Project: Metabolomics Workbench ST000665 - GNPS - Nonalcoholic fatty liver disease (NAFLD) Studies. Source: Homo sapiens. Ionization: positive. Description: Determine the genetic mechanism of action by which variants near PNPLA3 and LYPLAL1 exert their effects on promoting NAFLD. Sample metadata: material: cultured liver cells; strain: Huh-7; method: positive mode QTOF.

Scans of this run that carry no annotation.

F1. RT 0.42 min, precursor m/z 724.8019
strong (>30%): 234.9175 332.8952 528.8489 626.8264 724.8021
medium (5-30%): 136.9402 430.8724

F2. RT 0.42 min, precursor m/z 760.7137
strong (>30%): 292.8773 308.8474 310.8467 466.7826 564.7579 580.7331 662.7378 760.7087
medium (5-30%): 136.9415 234.9164 270.8295 286.8025 294.8708 316.9191 332.9000 334.8952 464.7859 482.7610 506.8048 562.7593 588.8132 604.7773

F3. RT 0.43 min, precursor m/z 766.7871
strong (>30%): 234.9168 292.8777 308.8509 332.8971 472.8557 488.8334 570.8332 586.8019 668.8077 766.7889
medium (5-30%): 112.8962 136.9408 218.9465 316.9235 334.8959 390.8570 414.8997 504.8114 512.8823 528.8480 530.8442 586.8293

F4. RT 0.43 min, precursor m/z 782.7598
strong (>30%): 292.8758 308.8491 332.8965 488.8296 504.8027 586.8085 602.7811 684.7844 782.7650
medium (5-30%): 112.8959 136.9407 210.8721 218.9458 234.9178 316.9200 390.8507 406.8265 414.9004 430.8727 512.8781 528.8566 610.8550

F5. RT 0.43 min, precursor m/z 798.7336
strong (>30%): 308.8504 332.8961 504.8049 602.7837 798.7339
medium (5-30%): 136.9401 210.8725 234.9172 406.8283 430.8753 528.8452 626.8292 700.7549
weak (<5%): 112.8954

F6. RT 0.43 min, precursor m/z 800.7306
strong (>30%): 310.8484 332.8951 506.8015 604.7777 800.7360
medium (5-30%): 136.9393 212.8698 234.9171 236.9159 308.8507 334.8947 406.8262 408.8265 430.8706 504.8045 528.8518 530.8395 602.7856 626.8226 628.8221 702.7573
weak (<5%): 210.8717

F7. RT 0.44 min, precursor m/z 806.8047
strong (>30%): 234.9173 316.9211 332.8951 414.8963 512.8735 528.8469 610.8523 626.8271 806.8055
medium (5-30%): 136.9397 218.9432 430.8718 708.8295

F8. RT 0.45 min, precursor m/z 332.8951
strong (>30%): 136.9406 234.9178
medium (5-30%): 332.8956

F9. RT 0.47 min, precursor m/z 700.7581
strong (>30%): 308.8495 332.8947 504.8049 602.7817
medium (5-30%): 112.8957 136.9408 210.8721 234.9172 406.8261 700.7557

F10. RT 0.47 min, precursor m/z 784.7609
strong (>30%): 310.8490 392.9046 490.8286 588.8097 604.7784 686.7889 784.7719
medium (5-30%): 234.9199 292.8762 294.8743 294.9299 308.8513 316.9186 332.8943 390.8574 488.8354 490.8876 506.7926 586.8105 626.7505 686.8560 724.7260

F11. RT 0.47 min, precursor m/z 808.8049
strong (>30%): 234.9175 236.9151 316.9209 332.8942 334.8963 356.8575 414.8918 512.8749 514.8704 530.8467 610.8580 612.8475 628.8232 748.7598 808.7963
medium (5-30%): 176.8757 318.9211 416.8961 454.8349 528.8415 552.8079 710.8226

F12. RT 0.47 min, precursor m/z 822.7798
strong (>30%): 234.9183 332.8954 430.8729 528.8486 626.8253 822.7797
medium (5-30%): 136.9407 528.7824 724.8120
weak (<5%): 332.8177 566.8041 626.7331 724.7242

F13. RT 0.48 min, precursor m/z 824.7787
strong (>30%): 234.9172 332.8953 334.8917 530.8486 628.8271 764.7437 824.7715
medium (5-30%): 136.9394 176.8741 236.9121 372.8311 430.8701 432.8653 470.8019 528.8443 530.7628 568.7799 626.8297 628.7377 666.7619 726.7927 765.4294

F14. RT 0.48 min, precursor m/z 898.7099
strong (>30%): 604.7743 838.6724 898.7134
medium (5-30%): 176.8753 234.9175 308.8496 310.8506 332.8922 334.9052 372.8296 408.8235 504.8076 506.7761 506.8051 602.7700 602.7850 604.8066 642.7142 702.7548 740.6971 800.7213 800.7549

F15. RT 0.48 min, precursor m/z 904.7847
strong (>30%): 234.9136 316.9253 332.8951 414.8942 430.8746 512.8747 528.8475 610.8594 806.7371 806.8175 904.7930
medium (5-30%): 136.9409 218.9566 512.7955 610.8298 626.8265 708.8456 806.7887 808.8068 844.6964 844.7470 844.7717

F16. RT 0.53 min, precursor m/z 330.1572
strong (>30%): 330.1567
medium (5-30%): 91.0560 149.0227 313.1424
weak (<5%): 67.0542 105.0750 135.1204 147.1162 179.1439 205.0757 205.0898 205.2022 239.0712 277.2115 277.2318 295.1982 295.2211 295.2303 313.1864 313.2351 314.1875 315.1702

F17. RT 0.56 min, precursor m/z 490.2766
strong (>30%): 104.1074
medium (5-30%): 414.2145 429.9399 473.1467 490.2832

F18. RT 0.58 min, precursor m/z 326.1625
strong (>30%): 326.1633
medium (5-30%): 159.0321 243.0896 252.0974
weak (<5%): 57.0718 136.1228 160.0193 161.0926 185.1310 197.0797 203.1067 235.0887 242.1010 242.1160 243.1042 252.0811 266.1586 308.2192 309.1479 309.2074 309.2273 309.2372

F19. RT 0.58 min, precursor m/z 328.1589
strong (>30%): 293.2107 328.1629
medium (5-30%): 88.0735 123.0899 244.0987 254.0872 265.2154 275.1936 283.1789 311.1914 311.2148
weak (<5%): 57.0721 69.0715 153.0567 161.0309 161.1311 173.0960 181.1611 209.1111 293.1704

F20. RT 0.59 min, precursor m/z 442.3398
strong (>30%): 425.3082 442.3381
medium (5-30%): 59.0508 117.0913 175.1328 233.1739 233.1855 291.2133 349.2555

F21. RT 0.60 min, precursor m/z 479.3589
strong (>30%): 104.1076 479.3606
medium (5-30%): 376.2634 378.2640

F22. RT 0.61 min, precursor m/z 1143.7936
strong (>30%): 376.2592 393.2858 768.5352
medium (5-30%): 751.5093 1143.7831

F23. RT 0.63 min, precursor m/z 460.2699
strong (>30%): 119.0851 415.2095 460.2691
medium (5-30%): 135.0794 281.1393

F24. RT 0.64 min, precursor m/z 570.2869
strong (>30%): 195.0352 570.2870
medium (5-30%): 116.9677

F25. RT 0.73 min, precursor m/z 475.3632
strong (>30%): 376.2597 475.3639
medium (5-30%): 100.1128

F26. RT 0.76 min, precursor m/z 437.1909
strong (>30%): 437.1931
medium (5-30%): 256.9641 376.2609 377.2623 392.2567
weak (<5%): 59.0622 207.1076 210.1875 274.9680 302.1830 303.1248 303.1869 308.1855 308.1986 316.9944 318.1793 355.0776 374.2334 375.1691 376.9631 377.1165 377.2001

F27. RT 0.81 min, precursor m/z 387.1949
strong (>30%): 175.0168 331.1286 387.1905
medium (5-30%): 231.0784 275.0693 327.0794 370.1858
weak (<5%): 59.0626 147.1123 313.1205 314.1208 369.0392 369.2394

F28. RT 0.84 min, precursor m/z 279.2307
strong (>30%): 98.9761 149.0238 158.9966 159.0323 201.0462
medium (5-30%): 173.0510 177.0072 177.0433 219.0161 219.0546 219.0896 279.2318

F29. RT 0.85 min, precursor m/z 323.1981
strong (>30%): 262.9823 263.1331 323.1992
medium (5-30%): 98.9736 104.9927 158.9968 159.0313 159.0680 202.9572 263.1509 305.2057 305.2624 306.2594
weak (<5%): 129.1039 168.0761 189.1287 262.2353 262.2833 263.9918 264.1460 287.2398 305.2313

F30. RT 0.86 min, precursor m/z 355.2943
strong (>30%): 59.0623 355.2933
medium (5-30%): 295.1985 338.2287
weak (<5%): 294.9316 319.1866

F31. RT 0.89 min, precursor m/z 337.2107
strong (>30%): 59.0634 216.9501 279.0938 319.1930
medium (5-30%): 127.0362 195.0397 197.0978 201.0443 201.0542 234.9576 238.0865 256.9603 261.2226 276.9632 277.0174 277.1068 279.1174 295.0324 302.2267 319.2224 320.1712 320.1889

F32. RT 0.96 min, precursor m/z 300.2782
strong (>30%): 58.0673 300.2787
medium (5-30%): 140.1438 209.1492 235.1673 263.7334 275.1977
weak (<5%): 123.1165 133.0820 139.0742 165.0867 180.9774 240.0213 240.1364 259.0670 261.1812 283.1730 283.2617

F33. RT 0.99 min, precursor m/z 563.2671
strong (>30%): 563.2652
medium (5-30%): 59.0626 503.1617
weak (<5%): 116.9710 185.0782 195.0326 195.0439 292.1784 337.2003 369.2260 443.1917 503.2480 518.9683 545.3602

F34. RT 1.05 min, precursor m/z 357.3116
strong (>30%): 59.0628 357.3158
medium (5-30%): 297.2037
weak (<5%): 195.0308 340.3635

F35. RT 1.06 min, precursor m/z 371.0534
strong (>30%): 59.0625 116.9684 195.0379 268.2600 371.0578
weak (<5%): 152.9879 329.0161

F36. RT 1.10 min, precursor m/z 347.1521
strong (>30%): 287.1429 347.1497
medium (5-30%): 100.1131 195.0342 265.1406 283.1546 287.2271 329.2807 330.0989
weak (<5%): 91.0584 134.0623 174.1251 181.0982

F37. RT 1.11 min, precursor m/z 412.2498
strong (>30%): 100.1126 412.2475
medium (5-30%): 83.0880 217.0201 218.0200 232.9860 292.9991 352.0533 377.2627

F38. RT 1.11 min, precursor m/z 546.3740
strong (>30%): 546.3693
medium (5-30%): 85.1040 89.0619 133.0852 177.1143 233.0007 265.1579 291.2335 352.2903 361.2692 426.1565 426.9960 427.0208 466.3966 474.7912 537.8609
weak (<5%): 165.0964 184.0723 195.0357 221.1346 423.1333 449.3938

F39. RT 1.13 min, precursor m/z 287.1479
strong (>30%): 100.0756 150.1226 171.1491
medium (5-30%): 59.0604 88.0793 106.9694 107.0467 113.0570 118.9215 129.0742 149.0661 184.1663 213.1305 227.0153 252.1878 269.2282 270.1530 270.2186 270.2464
weak (<5%): 142.0774 171.0761

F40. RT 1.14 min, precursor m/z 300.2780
strong (>30%): 300.2787
medium (5-30%): 58.0677 140.1431 209.1509 235.1670
weak (<5%): 134.0697 153.0898 171.1243 179.1062 187.0004 259.0623 259.1637 261.1817 263.7324 265.1858 265.2133 275.1938 283.1784 283.2251

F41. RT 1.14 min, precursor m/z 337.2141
strong (>30%): 59.0630 279.0916 337.2113
medium (5-30%): 201.0490 216.9720 234.9569 277.0147 277.1447

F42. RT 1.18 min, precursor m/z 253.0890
strong (>30%): 59.0623 116.9674 195.0361
medium (5-30%): 134.9774 253.0908

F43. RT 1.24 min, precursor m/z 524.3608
strong (>30%): 339.2909 481.2317 515.8509 524.3577
medium (5-30%): 89.0627 120.9681 133.0850 133.1049 164.0111 175.1009 221.1404 361.2814 383.2616 452.7789 464.1314 481.2582
weak (<5%): 71.0850 361.2624 383.2378

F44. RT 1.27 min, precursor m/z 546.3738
strong (>30%): 184.0731 185.0750
medium (5-30%): 125.0018 186.0776 361.2787 474.7870 485.1992 486.1931 503.2247 528.3346 537.8659 544.6210
weak (<5%): 185.9941 232.9828

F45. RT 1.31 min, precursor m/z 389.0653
strong (>30%): 195.0362
medium (5-30%): 116.9675 371.0556 389.0639

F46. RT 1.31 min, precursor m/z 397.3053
strong (>30%): 59.0627 397.3021
medium (5-30%): 116.9650 119.0901 149.0233 150.0282 195.0372 216.9511 250.0798 256.9731 276.1869 277.0249 279.1761 295.0489 298.2845 338.2071 362.2099 380.2117 380.2203 380.3776
weak (<5%): 100.1204 249.0842

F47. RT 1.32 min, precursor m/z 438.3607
strong (>30%): 100.1136 438.3603
medium (5-30%): 83.0866 89.0623 133.0841 149.0201 195.0346 239.1492 244.2589 339.1857 421.3554
weak (<5%): 59.0626 113.1348 116.9653 227.2053 257.9660 293.0753 341.3062 378.1582 421.2603

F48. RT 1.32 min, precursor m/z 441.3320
strong (>30%): 441.3306
medium (5-30%): 59.0628 153.0104 172.9559 195.0402 381.1667 383.3097 406.3135
weak (<5%): 71.0858 100.1143 149.0283 298.9539 300.2755 321.1918 321.2361 406.2395

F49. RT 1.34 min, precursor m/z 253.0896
strong (>30%): 59.0626 116.9681 195.0363
medium (5-30%): 134.9776 253.0905

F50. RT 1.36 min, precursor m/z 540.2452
strong (>30%): 479.1833 540.2439
medium (5-30%): 179.9825 343.1937 497.2099 523.4171
weak (<5%): 136.9310 192.9575

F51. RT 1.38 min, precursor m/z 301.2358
strong (>30%): 180.9773
medium (5-30%): 58.0668 59.0618 69.0783 132.9348 140.1404 173.1591 191.1848 198.9895 209.1541 240.9890 241.0353 260.0648 266.2579 284.2811
weak (<5%): 57.0726 283.2208 301.2342

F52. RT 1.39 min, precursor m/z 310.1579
strong (>30%): 294.1290 310.1600
medium (5-30%): 195.0377 293.1675 295.1320
weak (<5%): 149.0184 181.0453 216.0861 293.1884 295.1502

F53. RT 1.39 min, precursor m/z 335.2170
strong (>30%): 335.2191
medium (5-30%): 98.9733 256.9611 275.1653 317.1753
weak (<5%): 91.0591 117.0627 141.1050 195.0324

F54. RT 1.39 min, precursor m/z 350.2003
strong (>30%): 291.1660
medium (5-30%): 56.9659 100.1091 195.0395 291.1496 309.1571 309.1978 333.1282 333.2802

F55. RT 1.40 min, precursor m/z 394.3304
strong (>30%): 377.2639 394.3282
medium (5-30%): 100.1125 195.0360 195.1235 232.9807 294.1859 377.3354
weak (<5%): 227.1998 293.0123

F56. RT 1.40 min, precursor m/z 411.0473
strong (>30%): 217.0171 291.1631
medium (5-30%): 149.0229 309.1717 351.1884 411.0454

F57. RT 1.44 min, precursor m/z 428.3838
strong (>30%): 267.1633
medium (5-30%): 285.1744 327.1845 345.1968
weak (<5%): 327.2192 428.3841

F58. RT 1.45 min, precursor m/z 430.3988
strong (>30%): 59.0620 267.1595 269.1711 310.2191 353.1743 430.4041
medium (5-30%): 100.1109 251.1786 268.1566 268.1751 269.1609 287.1809 309.2091 310.1690 311.3209 327.1942 328.2321 329.2282 348.2101 370.2865 372.0574 413.3601

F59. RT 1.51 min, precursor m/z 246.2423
strong (>30%): 211.1259 211.1738 229.1478 246.2418
medium (5-30%): 55.0559 67.0542 83.0876 84.9986 101.0623 101.0995 111.0463 121.1053 123.1157 126.0218 129.0529 129.0645 145.0459 151.1107 175.1417 211.1448 229.1831

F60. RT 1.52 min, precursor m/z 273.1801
strong (>30%): 273.1797
medium (5-30%): 116.9696 255.1651
weak (<5%): 59.0622 71.0874 98.0648 98.9768 100.1132 110.0985 119.0830 129.0861 173.0932 227.1791 254.9995 256.2636

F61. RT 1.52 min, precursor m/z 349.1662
strong (>30%): 267.1646 289.1524 296.9106 349.1650
medium (5-30%): 113.0652 161.8467 233.1960 267.9798 312.7694 314.9247 331.2621 331.9418
weak (<5%): 107.0902 161.8593

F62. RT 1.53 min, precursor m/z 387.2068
strong (>30%): 267.1634
medium (5-30%): 285.1750 327.1852 345.2017

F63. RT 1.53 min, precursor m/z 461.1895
strong (>30%): 232.9844 357.1719
medium (5-30%): 59.0601 148.8891 148.9085 250.9955 301.1469 327.1878 341.1004 341.1955 359.0930 399.1879 401.1780 444.2816
weak (<5%): 195.0383
